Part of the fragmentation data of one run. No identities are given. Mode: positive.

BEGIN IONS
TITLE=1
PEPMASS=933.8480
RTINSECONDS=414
637.4807 100
653.4809 26
638.4663 9
638.4948 9
654.4740 8
319.2260 7
656.4860 7
253.2569 7
END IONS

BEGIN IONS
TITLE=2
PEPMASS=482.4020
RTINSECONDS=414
89.0611 100
283.1760 86
177.1052 49
133.1607 46
133.0883 36
233.0835 32
166.1523 28
195.1200 27
207.1013 18
213.1713 18
466.3839 17
72.0863 14
265.1598 13
411.9803 13
442.9898 12
451.2654 12
444.3892 10
END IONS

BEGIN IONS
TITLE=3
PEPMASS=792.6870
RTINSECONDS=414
511.3741 100
439.3544 46
357.2712 42
790.3868 38
513.4034 37
599.5203 35
747.6794 32
615.5027 30
235.1006 27
685.5784 25
527.3617 23
348.2172 20
493.3875 20
754.3582 20
409.3427 17
209.0187 15
307.2225 15
391.2781 15
END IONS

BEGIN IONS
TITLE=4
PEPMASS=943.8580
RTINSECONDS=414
613.4749 100
353.2305 77
599.5104 69
491.3651 57
613.4967 42
614.4755 27
779.6199 27
941.7124 27
493.3830 20
630.4712 20
631.4966 19
597.4899 19
99.0791 16
187.1442 16
213.1730 16
494.3900 16
124.1207 15
629.4536 14
END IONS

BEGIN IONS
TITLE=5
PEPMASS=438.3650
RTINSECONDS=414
133.0839 100
397.3475 94
187.1449 92
81.0690 75
239.1613 65
438.3586 61
341.2750 57
398.3475 57
239.1461 55
148.1152 54
333.1533 49
350.2408 42
89.0588 38
370.2704 37
201.1590 34
237.0462 32
401.2051 32
177.1066 31
END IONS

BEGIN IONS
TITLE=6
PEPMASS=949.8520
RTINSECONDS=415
653.4812 100
788.1962 46
861.6190 44
353.2343 42
612.5982 37
354.2377 33
671.4825 25
307.6967 22
637.5123 22
651.4598 21
177.1651 21
696.4827 21
347.1773 21
142.0221 20
694.0485 20
163.1087 19
602.5177 18
931.6957 18
END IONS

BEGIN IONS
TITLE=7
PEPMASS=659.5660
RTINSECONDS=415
161.1410 100
646.9567 60
419.3063 39
377.2598 37
255.2214 31
135.0750 27
337.2745 25
89.0696 23
547.4376 22
371.2285 21
495.2679 20
213.1030 17
644.5967 17
210.1284 15
256.2768 13
307.2509 13
END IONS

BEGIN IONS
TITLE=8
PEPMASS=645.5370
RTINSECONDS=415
171.1024 100
337.1844 95
614.4897 84
127.0718 79
606.4310 77
285.0964 74
610.5741 74
551.3392 51
601.5440 51
97.0983 49
367.3369 49
497.2619 49
511.4038 49
96.0555 47
251.2587 44
467.3810 44
266.0660 42
605.4053 40
END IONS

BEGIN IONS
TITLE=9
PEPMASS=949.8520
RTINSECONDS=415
667.1925 100
669.4743 92
696.4958 92
653.4752 77
672.5104 71
927.1949 61
861.6289 59
654.4676 53
353.2329 49
652.4539 45
666.4464 44
141.1241 42
932.7110 42
501.3625 38
107.0850 38
335.2127 37
483.3432 36
655.4674 36
END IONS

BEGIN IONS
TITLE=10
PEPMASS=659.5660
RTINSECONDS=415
89.0557 100
377.2547 48
459.2987 48
495.2572 46
646.9811 41
321.2408 35
460.2819 34
311.2973 32
654.3452 26
500.3597 24
440.4268 23
175.0951 22
457.2535 21
510.6987 20
441.2587 19
502.3539 18
237.1066 17
465.3595 17
END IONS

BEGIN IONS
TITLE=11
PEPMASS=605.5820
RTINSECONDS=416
311.2847 100
322.2725 70
177.1251 51
93.0732 51
277.2148 45
495.2664 34
107.0834 33
87.0470 29
89.0614 29
123.0839 28
263.1692 26
560.4649 23
110.1023 22
135.1180 22
265.2508 20
121.1030 19
153.1315 17
265.1720 16
END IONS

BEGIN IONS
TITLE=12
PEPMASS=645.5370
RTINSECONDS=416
645.5341 100
605.4059 67
170.9804 35
481.1636 25
111.0774 24
181.1041 23
279.0600 23
311.2605 23
149.0916 21
275.2771 20
177.1134 20
371.1758 20
283.2017 19
606.4052 16
299.2284 16
331.0371 15
335.2222 13
353.2330 13
END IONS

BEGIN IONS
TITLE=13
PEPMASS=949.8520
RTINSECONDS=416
653.4707 100
602.5056 59
671.4782 51
850.6323 49
931.6831 43
652.4615 39
862.6218 39
335.2190 36
639.5078 36
634.4981 35
668.4511 34
353.2290 30
670.4662 27
731.9078 26
766.6329 24
333.1606 22
307.1893 21
639.4839 20
END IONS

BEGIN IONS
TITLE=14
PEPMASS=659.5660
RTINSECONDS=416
495.2567 100
475.4500 100
321.2426 81
607.3914 77
336.2086 70
617.4261 66
379.2674 61
262.2451 55
309.1055 51
479.3870 51
467.3649 47
387.3311 44
420.3392 44
501.3450 44
321.2325 43
551.3187 43
621.4216 42
644.4318 42
END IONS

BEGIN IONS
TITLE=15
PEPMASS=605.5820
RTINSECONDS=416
263.1631 100
177.1291 64
322.2759 63
340.2817 43
586.4717 42
267.2711 38
310.3053 38
342.3056 38
81.0690 36
341.2979 36
262.2722 29
369.1565 25
245.0432 24
265.0691 24
495.2545 22
97.0993 22
203.0943 22
449.2940 22
END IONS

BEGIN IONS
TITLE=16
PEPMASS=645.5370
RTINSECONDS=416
79.0543 100
253.1906 83
537.3141 40
151.1511 37
398.3321 30
555.2422 30
606.4413 30
251.1292 29
207.1143 28
339.2677 28
605.3742 27
367.0253 22
481.1641 21
141.9541 19
481.1851 19
95.0811 18
554.5141 18
263.2422 17
END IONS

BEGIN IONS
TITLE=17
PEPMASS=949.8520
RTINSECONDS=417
653.4764 100
671.4905 49
642.4505 49
932.6957 46
923.8160 43
637.4934 41
931.7327 38
205.1656 32
862.6102 32
810.5797 30
335.2226 29
215.1801 29
811.6434 26
654.4916 26
615.4913 25
794.5543 23
861.6304 23
906.6428 22
END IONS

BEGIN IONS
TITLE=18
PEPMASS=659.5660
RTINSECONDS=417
133.0754 100
377.2682 61
607.3888 53
280.2591 36
277.2213 33
311.2850 28
311.3038 20
339.2941 20
580.3711 19
618.4664 19
END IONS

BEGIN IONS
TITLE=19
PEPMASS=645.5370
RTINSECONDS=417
640.7288 100
351.2571 76
603.3597 67
645.5460 62
249.1659 50
271.2078 50
482.3672 50
149.1315 46
341.0246 41
535.3793 41
279.2342 37
411.3324 37
547.3314 33
133.0927 31
161.1375 31
281.2521 31
474.3733 31
605.4021 31
END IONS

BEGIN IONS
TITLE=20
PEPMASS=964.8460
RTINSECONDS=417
341.3057 100
605.5507 95
339.2882 59
606.5524 47
342.3075 24
340.2971 22
607.5575 18
615.4725 13
950.0452 10
629.4751 8
493.3830 6
121.1004 5
687.4763 5
615.4999 5
921.6248 5
351.2449 5
685.4615 4
135.1164 4
END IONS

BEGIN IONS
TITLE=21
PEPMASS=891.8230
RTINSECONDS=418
613.4808 100
599.4989 36
277.2138 33
261.2198 26
595.4708 21
594.4561 21
612.4692 20
876.7078 19
499.3742 19
596.4777 16
491.3640 16
873.6971 16
279.2324 16
316.2823 15
614.4678 15
615.4733 15
616.4529 14
616.4915 14
END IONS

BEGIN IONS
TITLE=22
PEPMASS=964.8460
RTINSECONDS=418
605.5507 100
339.2896 90
341.3037 89
606.5562 33
342.3035 19
340.2908 18
342.3259 12
161.1826 5
295.2448 5
492.3756 5
669.4500 5
667.4556 4
814.5493 4
95.0846 4
267.2622 4
714.5089 4
621.4777 4
571.4367 4
END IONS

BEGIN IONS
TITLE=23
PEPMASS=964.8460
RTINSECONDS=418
605.5473 100
339.2888 73
341.3026 70
606.5496 38
342.3083 22
340.2897 15
607.5480 8
616.4977 8
756.5807 5
265.2511 4
862.5940 4
69.0716 3
620.5217 3
949.7428 3
637.4698 3
323.3054 3
657.5193 3
631.4916 3
END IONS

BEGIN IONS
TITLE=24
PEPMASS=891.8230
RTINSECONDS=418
613.4833 100
595.4876 63
577.4263 33
407.3570 29
351.2557 28
277.1967 24
73.0327 21
385.3402 20
521.4446 19
595.4529 18
615.4520 18
611.4477 17
245.2247 15
596.4560 15
873.7107 15
499.3858 14
615.4794 14
597.6574 14
END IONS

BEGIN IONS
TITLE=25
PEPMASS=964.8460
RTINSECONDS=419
341.3049 100
605.5486 79
339.2890 76
606.5531 53
607.5554 18
691.3799 10
342.3031 10
642.2801 8
340.2853 8
277.2173 7
600.5233 6
267.2690 5
605.7112 5
87.0518 5
618.5090 4
343.3106 4
946.6983 4
604.4044 3
END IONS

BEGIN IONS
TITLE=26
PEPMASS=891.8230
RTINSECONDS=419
613.4792 100
595.4655 67
611.4688 59
614.4835 38
615.4536 37
596.4833 31
261.2214 31
874.7001 31
779.6015 29
873.7061 28
475.3657 27
599.4948 26
875.7037 26
277.2156 24
577.4544 21
147.1156 19
337.2722 19
876.7297 19
END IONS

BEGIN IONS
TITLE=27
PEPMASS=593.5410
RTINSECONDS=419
313.2733 100
353.2652 29
221.1942 27
314.2731 19
337.2689 18
81.0716 18
245.2221 16
123.1129 14
263.2419 13
576.5014 13
107.0846 12
97.0992 11
147.1279 11
95.0853 11
246.2269 9
531.5536 8
175.1506 8
91.0521 8
END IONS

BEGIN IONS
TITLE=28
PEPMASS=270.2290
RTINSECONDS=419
158.1520 100
215.0994 12
57.0685 11
230.1404 10
71.0846 9
228.2271 7
END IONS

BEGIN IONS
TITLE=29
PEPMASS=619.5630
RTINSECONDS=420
344.2931 100
545.4973 89
527.4917 84
601.5231 80
255.2040 60
264.2381 46
311.2881 45
81.0672 42
336.2665 41
282.2371 38
247.2352 34
263.2314 32
121.1030 31
265.2437 30
175.1512 30
308.2273 30
339.2865 30
147.1063 29
END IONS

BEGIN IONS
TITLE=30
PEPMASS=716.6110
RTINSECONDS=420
575.5057 100
574.4899 28
576.5272 27
504.3101 26
503.2995 23
133.0866 18
133.0773 17
391.2318 14
323.2440 12
87.0461 11
574.5222 11
143.0768 11
504.3330 11
263.2487 10
261.1667 10
633.2928 8
238.2309 8
451.3214 8
END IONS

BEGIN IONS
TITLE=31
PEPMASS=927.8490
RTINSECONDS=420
201.1257 100
672.5134 62
253.1911 49
243.2060 46
494.3899 43
489.3570 40
768.6370 40
140.0637 38
523.3744 38
925.7162 35
145.0977 30
675.5986 30
870.5906 29
656.5582 28
167.1474 27
769.5580 26
221.1548 25
678.4896 25
END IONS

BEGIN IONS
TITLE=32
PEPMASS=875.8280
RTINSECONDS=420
595.4720 100
593.4571 33
596.4763 28
521.4302 27
597.4854 14
337.2738 13
522.4404 13
539.4473 13
611.4612 11
764.6215 10
599.4863 10
201.1649 9
317.2459 9
95.0867 9
857.7082 9
519.4089 8
157.1006 8
540.4453 8
END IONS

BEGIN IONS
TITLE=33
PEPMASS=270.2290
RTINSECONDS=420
158.1550 100
230.1716 16
191.9898 5
160.9654 4
228.2351 4
270.2292 4
END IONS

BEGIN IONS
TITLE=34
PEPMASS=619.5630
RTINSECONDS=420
527.4731 100
337.2699 60
359.2916 59
528.4836 55
93.0709 46
601.5272 34
143.1067 32
195.1636 30
387.3819 30
265.2433 30
67.0518 30
87.0454 27
339.2845 26
545.4841 26
339.2993 25
245.2201 24
247.2461 24
340.2806 23
END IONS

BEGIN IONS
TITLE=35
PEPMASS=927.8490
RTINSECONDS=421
337.2293 100
159.1172 71
282.0385 71
631.4918 70
651.5132 66
632.4916 61
925.6917 55
616.4748 37
613.5070 36
193.1522 34
529.2758 33
616.5157 32
102.1297 29
488.3795 29
241.1946 28
433.2003 28
671.5204 27
338.2392 26
END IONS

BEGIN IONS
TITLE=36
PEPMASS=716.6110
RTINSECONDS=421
575.5059 100
574.4914 68
133.0827 40
177.1062 31
473.3335 24
239.2317 20
134.0925 16
93.0722 14
87.0431 14
576.5049 14
167.9980 14
185.1345 13
306.2744 12
483.2683 11
573.4720 11
653.6647 11
285.2343 10
669.4583 9
END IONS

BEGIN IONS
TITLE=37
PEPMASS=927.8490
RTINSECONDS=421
613.4861 100
335.2702 63
630.4953 59
615.4940 48
781.4822 45
540.4430 39
490.3549 38
600.5146 35
925.7004 33
632.4933 32
544.4567 29
647.3995 28
319.2042 27
662.3235 27
601.5335 25
560.4868 24
311.3247 22
645.4831 21
END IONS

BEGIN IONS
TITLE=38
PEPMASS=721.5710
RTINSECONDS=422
721.5687 100
364.3102 28
106.0745 23
493.3706 21
592.5103 20
575.5109 19
592.2956 17
670.5428 15
399.1786 14
306.2788 13
503.3197 13
576.5010 13
284.2557 13
268.0618 12
368.3486 12
511.4078 12
647.4469 12
426.2385 11
END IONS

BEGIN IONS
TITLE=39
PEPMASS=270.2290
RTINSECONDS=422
215.1823 100
158.1625 90
241.1969 80
145.0974 74
187.9507 56
201.1223 52
234.1111 52
203.1398 50
209.1224 46
254.1267 44
229.9841 38
171.1091 32
57.0718 29
END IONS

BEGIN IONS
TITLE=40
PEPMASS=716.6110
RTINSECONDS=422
574.4895 100
575.4999 72
177.1123 44
246.2304 37
89.0580 31
560.4073 28
516.4396 25
576.5124 23
306.2724 19
573.4783 18
503.3102 17
313.2648 17
73.0323 16
267.2224 16
346.1891 16
459.2935 16
354.1733 15
397.2558 15
END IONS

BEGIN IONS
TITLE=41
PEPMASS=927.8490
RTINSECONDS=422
630.4733 100
925.7386 39
337.2366 33
666.4402 32
599.4811 23
870.6132 23
375.1753 22
539.4490 20
875.7198 20
649.4655 18
498.3582 17
871.6432 16
573.4822 15
693.4385 15
315.2206 15
339.2458 15
840.5552 15
264.1582 14
END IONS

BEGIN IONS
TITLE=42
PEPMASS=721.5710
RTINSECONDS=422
721.5658 100
184.0713 83
599.4711 76
114.0612 71
223.1615 62
606.3856 62
259.1479 60
161.1345 58
495.3927 58
504.3774 53
501.3176 51
664.3271 46
665.5104 44
719.5306 44
285.0844 41
306.2743 41
554.2841 41
317.2108 39
END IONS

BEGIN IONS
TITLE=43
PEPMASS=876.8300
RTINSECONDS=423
595.4691 100
596.4790 64
597.4788 44
521.4323 42
599.5073 29
598.4858 27
539.4391 19
577.4553 19
337.2684 18
337.2846 16
540.4441 16
522.4283 14
578.4524 13
297.2650 13
163.1498 13
857.6911 12
523.4493 12
593.4568 12
END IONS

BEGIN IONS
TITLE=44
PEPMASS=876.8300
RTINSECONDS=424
595.4734 100
596.4745 55
597.4794 38
521.4268 34
522.4413 23
337.2703 22
599.5034 20
504.4366 17
95.0866 16
421.3400 16
485.3765 14
600.5034 14
231.2083 13
67.0587 13
245.2266 12
145.0988 10
857.6796 10
594.4496 10
END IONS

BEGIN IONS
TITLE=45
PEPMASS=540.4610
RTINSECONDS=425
133.0846 100
327.1975 69
89.0603 62
177.1122 23
221.1371 21
151.0944 19
239.1451 15
540.4537 15
131.0718 13
328.1997 13
327.2185 10
90.0627 10
339.2788 7
265.2271 7
224.1519 7
190.1206 6
175.0907 5
454.0423 5
END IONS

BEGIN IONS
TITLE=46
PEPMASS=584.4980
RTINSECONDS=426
133.0878 100
89.0603 64
177.1131 46
371.2213 45
373.2388 38
584.5042 29
372.2422 19
570.3977 15
528.3637 13
372.2244 12
327.2029 11
413.2974 10
371.2432 9
245.1051 9
179.1158 9
117.0980 8
353.3665 8
539.4754 8
END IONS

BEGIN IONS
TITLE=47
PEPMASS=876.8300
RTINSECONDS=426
595.4750 100
597.4843 90
596.4748 77
599.5076 31
596.5012 26
133.1006 24
857.6943 23
522.4496 20
261.2149 20
475.3891 20
521.4243 20
598.4919 19
449.3759 17
578.4719 17
874.6971 17
593.4543 16
105.0714 14
459.3526 14
END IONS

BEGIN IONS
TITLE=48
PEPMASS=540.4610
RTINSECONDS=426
133.0852 100
89.0589 70
327.2095 38
327.1929 31
283.1752 26
328.2020 25
239.1487 20
221.1365 20
90.0652 14
177.1150 12
215.0273 12
485.3059 5
355.3664 5
131.0773 4
215.1836 4
178.1048 4
495.2316 4
178.1168 4
END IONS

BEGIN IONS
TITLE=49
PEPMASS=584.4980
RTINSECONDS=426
371.2235 100
133.0844 76
283.1808 26
177.1115 24
527.3608 17
89.0596 16
372.2245 12
284.1761 10
371.2614 5
87.0428 5
569.4110 4
221.1338 4
109.1082 4
481.4070 3
455.8214 3
373.2510 3
134.0889 3
528.3672 3
END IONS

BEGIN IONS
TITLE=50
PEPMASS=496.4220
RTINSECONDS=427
283.1773 100
133.0853 96
89.0608 68
177.1100 45
284.1776 33
454.3436 22
195.1217 21
151.0962 13
90.0645 12
457.4439 10
285.1803 9
496.4165 7
239.1498 6
415.2742 6
418.3051 5
116.1188 4
235.0910 4
266.1677 4
END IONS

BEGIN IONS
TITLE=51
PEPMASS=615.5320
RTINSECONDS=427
259.2078 100
597.4925 94
339.2857 91
137.1378 88
307.2711 80
263.2507 74
306.2877 73
475.4099 70
265.2444 68
291.2735 66
601.5152 63
201.1589 63
97.0995 60
119.0845 57
502.3420 56
523.4500 54
240.2512 54
163.1196 52
END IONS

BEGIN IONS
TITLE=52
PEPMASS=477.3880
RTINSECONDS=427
477.3932 100
121.1046 14
165.1688 11
179.1112 8
217.1595 8
199.1630 7
403.3531 6
139.1135 6
265.2536 6
121.0931 6
93.0711 5
267.1142 4
81.0686 4
283.1735 4
278.2148 3
335.1371 3
383.1462 3
89.0589 3
END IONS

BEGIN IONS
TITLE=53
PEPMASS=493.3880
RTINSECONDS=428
283.1732 100
493.3899 91
133.0855 86
89.0599 79
177.1119 29
284.1784 13
195.1151 11
247.2415 9
239.1571 8
93.0710 7
221.1399 7
239.1395 6
57.0782 6
412.1331 5
83.0848 5
109.1043 5
121.1019 4
195.1277 4
END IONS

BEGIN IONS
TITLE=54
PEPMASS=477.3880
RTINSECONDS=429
477.3942 100
265.2539 8
197.1573 6
468.3441 6
278.2332 5
309.1025 5
139.1109 3
149.1345 3
352.8024 3
403.3581 2
121.0956 2
133.0894 2
109.1106 2
206.1954 2
223.2115 2
385.3557 2
386.3538 2
173.1386 2
END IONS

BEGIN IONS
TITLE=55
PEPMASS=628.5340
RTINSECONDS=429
313.2677 100
245.2339 24
337.2757 17
611.5352 12
357.2854 11
416.2679 11
133.0860 11
575.5123 11
314.2783 10
355.2634 10
355.2931 9
263.2384 8
337.2625 7
330.2728 7
90.0635 7
229.1399 7
309.1970 7
177.1251 7
END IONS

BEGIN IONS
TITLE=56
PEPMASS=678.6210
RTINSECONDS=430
322.2716 100
280.2622 77
399.1960 56
405.2983 56
636.5705 46
179.1838 40
337.2763 40
339.2898 38
245.2208 33
639.4100 33
169.1185 31
322.2860 27
413.1992 25
281.2701 24
283.2517 24
370.2820 23
660.5438 22
601.5247 22
END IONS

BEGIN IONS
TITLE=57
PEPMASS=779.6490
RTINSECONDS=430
184.0732 100
86.0948 7
124.9995 5
185.0787 2
523.3102 1
464.3078 1
END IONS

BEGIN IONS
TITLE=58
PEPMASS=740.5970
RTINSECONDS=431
599.5016 100
600.5051 45
601.5182 15
307.2915 3
602.5101 3
723.5731 2
599.6683 2
337.2758 2
263.2343 2
147.1178 1
133.0990 1
306.2861 1
187.9994 1
264.2359 1
599.5654 1
END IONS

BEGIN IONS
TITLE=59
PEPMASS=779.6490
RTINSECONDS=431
184.0738 100
86.0973 8
124.9999 6
523.3258 3
END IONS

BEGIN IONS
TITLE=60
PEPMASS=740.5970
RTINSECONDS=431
599.5038 100
600.5049 32
601.5155 13
602.5336 5
337.2706 4
600.4379 2
93.0730 2
306.2742 2
603.7255 1
307.2801 1
599.7302 1
264.2482 1
END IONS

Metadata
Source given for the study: Lecanicillium psalliotae
Instrument: Xevo TQ MS
Sample: strain: H35
Dataset: L psaliote H35 pure compared on three substrates
